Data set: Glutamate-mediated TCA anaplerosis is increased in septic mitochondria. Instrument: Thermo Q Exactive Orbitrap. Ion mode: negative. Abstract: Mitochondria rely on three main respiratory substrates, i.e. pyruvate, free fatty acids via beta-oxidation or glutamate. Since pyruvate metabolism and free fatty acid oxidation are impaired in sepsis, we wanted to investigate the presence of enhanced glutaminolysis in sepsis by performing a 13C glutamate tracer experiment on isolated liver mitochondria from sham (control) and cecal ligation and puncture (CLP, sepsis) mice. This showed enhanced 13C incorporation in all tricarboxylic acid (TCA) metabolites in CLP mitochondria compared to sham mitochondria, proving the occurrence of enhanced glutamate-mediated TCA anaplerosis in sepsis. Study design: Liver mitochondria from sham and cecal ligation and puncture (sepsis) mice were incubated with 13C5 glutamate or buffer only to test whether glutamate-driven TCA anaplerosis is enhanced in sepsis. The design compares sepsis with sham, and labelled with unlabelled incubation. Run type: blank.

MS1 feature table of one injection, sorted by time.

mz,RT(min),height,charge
566.383,25.68,1.5e6,1
143.035,25.69,6.4e6,1
276.128,25.69,4.9e6,1
270.172,25.69,2.2e6,1
145.087,25.71,9.5e6,1
213.162,25.71,5.4e6,1
220.135,25.71,1.7e6,-
385.272,25.71,1.4e6,1
342.193,25.71,1.4e6,-
285.219,25.72,8.6e6,1
208.102,25.72,8.3e6,-
595.446,25.72,5.6e6,1
245.140,25.72,3.0e6,1
297.219,25.72,2.2e6,1
341.209,25.72,1.4e6,-
250.146,25.72,1.3e6,-
431.230,25.73,2.2e6,1
309.219,25.73,1.3e6,-
98.061,25.74,1.1e7,1
236.203,25.74,2.4e6,1
302.198,25.74,2.4e6,-
171.139,25.74,1.5e6,-
379.225,25.74,1.3e6,1
254.177,25.75,7.4e6,1
188.112,25.75,5.4e6,1
236.079,25.75,5.0e6,1
301.166,25.75,3.7e6,1
207.140,25.75,3.5e6,1
580.398,25.75,2.3e6,1
285.172,25.75,2.0e6,1
384.313,25.75,1.4e6,-
310.164,25.76,3.2e6,1
79.957,25.76,1.2e6,-
131.072,25.76,9.2e6,1
324.183,25.76,5.8e6,1
246.172,25.76,4.0e6,1
79.957,25.77,3.8e6,-
584.430,25.77,1.5e6,1
185.119,25.78,1.1e7,1
252.198,25.78,4.4e6,1
255.161,25.78,1.8e6,-
269.140,25.78,1.8e6,-
264.161,25.78,1.4e6,-
594.414,25.79,2.5e6,1
79.957,25.80,5.9e6,-
508.344,25.80,1.8e6,1
290.105,25.80,1.6e6,-
209.099,25.80,1.4e6,-
87.045,25.81,1.2e7,-
356.281,25.81,5.6e6,1
209.101,25.81,2.8e6,-
529.295,25.81,1.4e6,1
598.445,25.82,1.1e7,1
597.413,25.82,1.1e7,1
527.372,25.82,1.8e6,1
556.398,25.82,1.5e6,1
284.151,25.82,1.5e6,-
529.388,25.83,6.3e6,1
620.427,25.83,2.0e6,1
619.395,25.83,1.9e6,1
380.207,25.84,5.7e6,1
596.430,25.84,1.2e6,-
252.161,25.85,5.7e6,1
312.219,25.85,2.9e6,1
286.167,25.86,5.6e6,1
328.177,25.86,4.1e6,1
279.209,25.86,2.7e6,-
612.424,25.86,1.5e6,1
360.240,25.87,1.2e6,-
312.183,25.88,1.4e7,1
250.146,25.88,2.2e6,1
259.156,25.88,1.5e6,-
278.141,25.89,1.4e7,1
300.182,25.89,4.7e6,1
205.160,25.89,4.3e6,1
342.302,25.89,4.1e6,-
207.140,25.89,3.7e6,1
270.172,25.89,2.9e6,1
297.048,25.89,2.3e6,-
272.188,25.89,2.3e6,-
301.242,25.89,1.3e6,-
222.114,25.90,1.3e7,1
245.140,25.90,3.8e6,1
198.151,25.90,2.7e6,-
186.150,25.90,2.4e6,-
143.072,25.90,1.9e6,-
180.140,25.90,1.5e6,-
223.135,25.90,1.2e6,-
381.239,25.92,5.9e6,1
177.093,25.92,1.3e6,-
424.298,25.92,1.2e6,-
257.188,25.93,4.8e6,1
293.188,25.93,1.8e6,-
399.251,25.93,1.6e6,1
371.256,25.94,1.3e7,-
327.230,25.94,2.6e6,1
154.124,25.94,1.6e6,-
184.171,25.96,5.2e6,1
131.072,25.96,5.0e6,-
142.124,25.96,3.9e6,-
554.383,25.96,3.3e6,1
372.260,25.96,2.6e6,-
361.214,25.96,2.0e6,1
281.140,25.96,1.4e6,-
580.471,25.96,1.2e6,1
481.330,25.97,1.4e7,1
284.188,25.97,1.2e7,1
322.164,25.97,1.1e7,1
471.346,25.97,1.0e7,1
236.203,25.97,5.9e6,-
562.386,25.97,5.7e6,1
498.357,25.97,3.1e6,1
469.330,25.97,3.0e6,1
196.171,25.97,2.3e6,-
499.341,25.97,2.2e6,1
523.377,25.97,1.4e6,1
524.409,25.97,1.3e6,1
136.077,25.97,1.3e6,-
404.168,25.97,1.3e6,-
126.129,25.98,1.9e6,-
269.086,25.98,1.8e6,-
596.466,25.98,1.4e6,1
555.367,25.99,4.5e6,1
577.349,25.99,1.6e6,1
258.172,26.01,8.4e6,1
188.112,26.01,7.8e6,1
340.214,26.01,6.8e6,1
167.072,26.01,2.9e6,-
213.114,26.01,2.7e6,1
322.203,26.01,1.8e6,-
614.440,26.01,1.8e6,1
316.214,26.02,7.9e6,1
236.079,26.02,6.7e6,1
187.134,26.02,5.3e6,1
252.074,26.02,3.1e6,1
209.155,26.04,7.1e6,1
253.145,26.04,5.9e6,1
359.256,26.04,2.4e6,-
324.183,26.04,1.4e6,-
325.214,26.05,7.9e6,1
306.136,26.05,3.5e6,1
329.234,26.05,2.9e6,1
229.145,26.07,7.2e6,1
284.224,26.07,4.1e6,1
344.264,26.07,1.4e6,-
279.161,26.08,1.1e7,1
197.155,26.08,2.1e6,-
338.271,26.09,2.8e6,1
330.981,26.09,1.4e6,-
299.188,26.09,1.3e6,-
276.161,26.09,1.3e6,-
209.086,26.09,1.2e6,-
383.256,26.10,5.6e6,1
312.219,26.10,2.3e6,1
291.172,26.11,1.4e6,-
214.146,26.12,2.6e6,-
192.140,26.12,2.4e6,-
383.293,26.12,2.4e6,-
301.242,26.12,2.3e6,-
127.077,26.12,1.5e6,-
225.150,26.12,1.2e6,-
343.261,26.13,7.1e6,-
311.199,26.13,6.6e6,1
351.266,26.13,4.4e6,1
267.209,26.13,3.2e6,1
298.276,26.13,3.0e6,1
221.083,26.13,2.6e6,-
401.267,26.13,2.4e6,1
313.214,26.13,2.0e6,1
256.156,26.13,1.9e6,-
311.235,26.13,1.7e6,-
310.167,26.13,1.6e6,-
558.451,26.13,1.5e6,1
194.119,26.13,1.3e6,-
319.233,26.13,1.3e6,-
211.135,26.14,1.5e7,1
226.182,26.14,1.3e7,1
255.125,26.14,7.8e6,1
210.127,26.14,7.3e6,1
530.419,26.14,5.3e6,-
326.198,26.14,4.3e6,1
167.145,26.14,3.7e6,1
224.130,26.14,3.1e6,1
621.458,26.14,2.8e6,1
155.145,26.14,2.5e6,-
153.129,26.14,2.2e6,-
243.125,26.14,1.7e6,-
299.243,26.14,1.5e6,-
280.156,26.15,2.0e6,-
327.219,26.15,1.8e6,1
286.203,26.16,1.2e7,1
318.229,26.16,7.7e6,-
272.188,26.16,6.8e6,1
282.172,26.16,3.7e6,1
301.242,26.16,3.1e6,-
299.226,26.16,1.5e6,-
239.060,26.16,1.6e7,-
231.180,26.16,4.8e6,1
328.214,26.16,2.9e6,1
102.056,26.16,2.1e6,-
186.114,26.16,1.7e6,-
328.287,26.16,1.3e6,-
531.423,26.17,1.5e6,-
241.157,26.18,6.1e6,1
222.151,26.18,3.3e6,1
415.319,26.18,2.9e6,-
225.073,26.18,1.5e6,-
187.098,26.19,1.4e6,-
299.244,26.19,1.4e6,-
286.167,26.20,1.1e7,1
312.183,26.20,5.6e6,1
278.177,26.20,2.5e6,-
299.226,26.20,1.3e6,-
165.979,26.22,3.4e6,-
170.119,26.23,9.5e6,1
252.074,26.23,8.0e6,1
529.388,26.23,4.7e6,1
309.172,26.23,2.4e6,1
610.445,26.23,2.1e6,1
612.424,26.23,1.6e6,1
126.129,26.23,1.5e6,-
619.395,26.24,6.5e6,1
380.207,26.24,5.9e6,1
620.427,26.24,3.5e6,1
257.140,26.24,2.3e6,1
207.140,26.24,1.7e6,-
309.183,26.25,2.7e6,-
654.507,26.25,1.3e6,1
269.140,26.26,3.5e6,1
246.172,26.26,2.9e6,1
251.130,26.26,1.6e6,-
300.182,26.27,4.3e6,1
309.133,26.28,1.6e6,-
213.150,26.31,7.0e6,-
379.225,26.31,6.1e6,1
196.171,26.31,2.8e6,1
200.130,26.31,2.5e6,-
226.109,26.31,1.6e6,-
201.150,26.31,1.5e6,-
369.277,26.31,1.4e6,-
283.212,26.32,6.0e6,1
363.230,26.32,5.8e6,1
282.172,26.32,4.7e6,1
300.219,26.33,3.6e6,-
337.164,26.33,1.9e6,-
210.114,26.33,1.7e6,-
241.145,26.34,2.0e6,1
251.214,26.35,2.0e6,-
241.050,26.35,1.3e6,-
270.172,26.35,3.3e6,1
299.226,26.35,1.5e6,-
209.086,26.36,2.8e6,-
185.119,26.36,1.2e6,-
327.230,26.37,3.4e6,1
195.140,26.37,3.0e6,1
250.146,26.37,1.5e6,-
323.198,26.37,1.4e6,-
241.057,26.38,4.7e6,-
240.064,26.38,3.0e6,-
262.146,26.38,2.2e6,-
586.445,26.38,2.0e6,1
327.219,26.38,1.3e6,-
185.155,26.38,1.2e6,-
298.048,26.40,5.4e6,1
305.032,26.40,1.5e6,-
351.035,26.40,1.3e6,-
615.300,26.40,1.2e6,1
393.241,26.41,3.9e6,1
315.059,26.41,2.5e6,-
324.180,26.41,1.2e6,-
367.261,26.42,2.4e6,1
324.194,26.42,1.6e6,-
213.162,26.42,1.4e6,-
224.029,26.43,9.9e6,-
215.166,26.43,9.2e6,1
243.172,26.43,9.1e6,1
225.026,26.43,6.6e6,1
542.419,26.43,2.5e6,1
339.230,26.43,1.8e6,1
282.228,26.44,3.6e6,-
100.077,26.45,2.1e6,-
252.198,26.46,4.6e6,1
155.108,26.46,2.2e6,-
298.167,26.46,1.3e6,-
300.232,26.46,1.2e6,-
167.072,26.47,2.3e6,-
213.114,26.48,3.1e6,-
250.218,26.48,2.3e6,1
155.072,26.48,1.4e6,-
424.269,26.48,1.2e6,-
642.507,26.48,1.2e6,1
128.108,26.49,9.8e6,1
240.060,26.49,6.8e6,-
251.097,26.49,5.7e6,1
196.135,26.49,4.1e6,1
277.193,26.49,3.4e6,1
222.151,26.49,3.4e6,1
268.193,26.50,9.1e6,1
256.193,26.50,2.2e6,-
170.155,26.50,1.3e6,-
301.112,26.51,7.3e6,1
634.492,26.51,6.5e6,1
373.046,26.51,3.8e6,1
340.214,26.51,3.6e6,1
255.125,26.51,2.8e6,1
199.135,26.51,2.2e6,-
299.245,26.51,2.1e6,-
417.277,26.51,2.0e6,1
340.287,26.51,2.0e6,-
250.182,26.51,1.3e6,-
181.172,26.52,7.8e6,1
343.269,26.52,4.8e6,-
270.245,26.52,4.0e6,-
301.242,26.52,3.9e6,-
299.027,26.52,3.3e6,-
669.507,26.52,1.9e6,-
610.445,26.52,1.8e6,1
299.228,26.52,1.3e6,-
295.204,26.53,7.7e6,1
299.244,26.53,1.9e6,-
362.256,26.55,3.2e6,-
339.193,26.55,2.4e6,1
595.445,26.55,4.2e6,-
425.340,26.55,3.4e6,1
310.167,26.55,2.1e6,-
335.224,26.55,1.2e6,-
621.459,26.56,6.2e6,1
300.232,26.56,1.4e6,-
315.230,26.56,1.2e6,-
383.293,26.58,1.4e7,1
381.238,26.58,1.3e7,1
87.045,26.58,1.3e7,-
227.177,26.58,1.2e7,1
316.214,26.58,1.1e7,1
339.302,26.58,9.5e6,1
582.450,26.58,7.5e6,1
254.141,26.58,7.0e6,1
208.135,26.58,5.9e6,-
111.082,26.58,3.6e6,-
270.208,26.58,2.8e6,1
353.245,26.58,2.4e6,1
238.109,26.58,1.9e6,-
280.180,26.58,1.6e6,-
255.245,26.58,1.5e6,-
596.449,26.58,1.4e6,-
200.130,26.58,1.3e6,-
666.507,26.58,1.2e6,1
172.135,26.58,1.2e6,-
308.155,26.59,5.6e6,1
411.288,26.59,3.5e6,-
683.533,26.59,2.9e6,1
276.191,26.59,2.9e6,-
207.103,26.59,1.3e6,-
335.212,26.59,1.2e6,-
257.177,26.60,1.4e6,-
265.143,26.61,3.9e6,1
292.193,26.61,2.4e6,1
187.134,26.62,1.3e7,1
620.427,26.62,4.5e6,1
299.188,26.62,2.1e6,1
594.414,26.63,4.8e6,1
385.258,26.63,1.8e6,-
682.501,26.63,1.3e6,-
619.395,26.64,1.4e7,1
581.419,26.64,4.6e6,1
146.091,26.65,1.4e7,1
170.119,26.65,1.1e7,1
209.068,26.65,4.2e6,-
225.150,26.65,3.4e6,1
73.030,26.65,3.3e6,-
684.481,26.65,2.2e6,1
126.129,26.65,2.0e6,-
380.207,26.66,1.3e7,1
706.462,26.66,6.0e6,1
771.548,26.67,6.1e6,1
793.529,26.67,2.3e6,1
613.408,26.67,1.8e6,1
240.161,26.69,6.7e6,1
467.276,26.69,3.2e6,1
258.172,26.69,1.3e6,-
253.193,26.70,2.1e6,1
222.078,26.70,1.7e6,-
354.229,26.73,3.3e6,1
282.172,26.73,2.4e6,-
365.246,26.73,2.0e6,1
707.494,26.73,1.3e6,1
309.219,26.74,9.5e6,1
185.119,26.74,8.9e6,1
312.183,26.74,6.4e6,-
264.161,26.74,5.0e6,1
164.108,26.74,4.3e6,1
325.157,26.74,2.7e6,1
108.082,26.74,1.7e6,-
199.135,26.74,1.5e6,-
227.166,26.75,1.1e7,1
143.035,26.75,7.9e6,1
299.244,26.75,1.9e6,-
339.266,26.75,1.5e6,-
300.232,26.75,1.4e6,-
609.461,26.75,1.4e6,1
